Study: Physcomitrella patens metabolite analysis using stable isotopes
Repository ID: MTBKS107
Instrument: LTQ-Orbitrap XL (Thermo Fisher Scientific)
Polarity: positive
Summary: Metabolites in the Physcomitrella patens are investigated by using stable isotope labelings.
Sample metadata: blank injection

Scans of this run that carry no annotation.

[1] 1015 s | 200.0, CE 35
M/Z | RA
----- | -----
74.1 | 7
158.1 | 33
159.0 | 100
159.9 | 5

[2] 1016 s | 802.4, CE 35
M/Z | RA
----- | -----
330.2 | 30
637.0 | 100
674.3 | 37
688.2 | 41
756.8 | 53
783.9 | 29

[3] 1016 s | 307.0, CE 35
M/Z | RA
----- | -----
265.9 | 100
283.6 | 7
289.1 | 4

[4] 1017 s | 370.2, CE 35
M/Z | RA
----- | -----
324.8 | 42
329.0 | 62
329.9 | 27
333.9 | 25
346.9 | 23
351.9 | 100
353.2 | 30
354.1 | 31
355.1 | 42
355.9 | 24

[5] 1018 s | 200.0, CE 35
M/Z | RA
----- | -----
74.1 | 7
158.0 | 26
159.0 | 100
160.0 | 6

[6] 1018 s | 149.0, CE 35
M/Z | RA
----- | -----
133.1 | 100

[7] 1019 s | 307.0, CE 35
M/Z | RA
----- | -----
265.9 | 100
283.8 | 7

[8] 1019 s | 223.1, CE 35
M/Z | RA
----- | -----
207.1 | 100
208.0 | 6
209.1 | 12

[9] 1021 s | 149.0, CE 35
M/Z | RA
----- | -----
104.1 | 5
109.0 | 12
133.0 | 100
134.0 | 15

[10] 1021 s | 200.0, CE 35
M/Z | RA
----- | -----
74.1 | 7
159.0 | 100

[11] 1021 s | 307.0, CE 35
M/Z | RA
----- | -----
265.8 | 100
283.6 | 8

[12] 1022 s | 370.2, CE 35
M/Z | RA
----- | -----
325.2 | 55
328.9 | 100
334.5 | 15
335.2 | 22
342.7 | 20
346.7 | 15
352.1 | 30
353.2 | 42
354.1 | 39
355.0 | 45

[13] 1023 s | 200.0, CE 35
M/Z | RA
----- | -----
74.2 | 7
158.1 | 28
159.0 | 100
160.0 | 6

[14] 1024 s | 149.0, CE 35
M/Z | RA
----- | -----
133.1 | 100

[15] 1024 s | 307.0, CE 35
M/Z | RA
----- | -----
265.9 | 100
283.6 | 5

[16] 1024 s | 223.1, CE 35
M/Z | RA
----- | -----
207.1 | 100
208.0 | 5
209.1 | 9

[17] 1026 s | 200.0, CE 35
M/Z | RA
----- | -----
74.1 | 8
158.0 | 31
159.0 | 100
160.0 | 6

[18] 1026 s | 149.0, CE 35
M/Z | RA
----- | -----
133.0 | 100

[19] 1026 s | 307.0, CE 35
M/Z | RA
----- | -----
265.9 | 100
283.5 | 7
288.9 | 5

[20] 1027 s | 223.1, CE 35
M/Z | RA
----- | -----
205.1 | 5
207.1 | 100
207.9 | 5
209.1 | 9

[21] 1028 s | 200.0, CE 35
M/Z | RA
----- | -----
74.1 | 8
158.0 | 27
159.0 | 100
160.0 | 6

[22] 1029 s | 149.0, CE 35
M/Z | RA
----- | -----
133.0 | 100

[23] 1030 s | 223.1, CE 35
M/Z | RA
----- | -----
207.0 | 100
208.0 | 5
209.1 | 11

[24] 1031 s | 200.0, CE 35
M/Z | RA
----- | -----
74.1 | 7
158.1 | 33
159.0 | 100
160.0 | 8

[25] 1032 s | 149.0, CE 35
M/Z | RA
----- | -----
133.0 | 100

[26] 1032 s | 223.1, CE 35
M/Z | RA
----- | -----
205.1 | 5
207.0 | 100
207.9 | 7
209.1 | 11

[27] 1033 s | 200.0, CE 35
M/Z | RA
----- | -----
74.1 | 8
158.1 | 34
159.1 | 100
160.0 | 6

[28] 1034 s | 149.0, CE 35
M/Z | RA
----- | -----
133.1 | 100

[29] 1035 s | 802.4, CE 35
M/Z | RA
----- | -----
519.0 | 9
601.2 | 35
763.6 | 25
780.1 | 100
783.0 | 39

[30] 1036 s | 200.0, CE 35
M/Z | RA
----- | -----
74.1 | 7
158.0 | 28
159.0 | 100
160.0 | 6
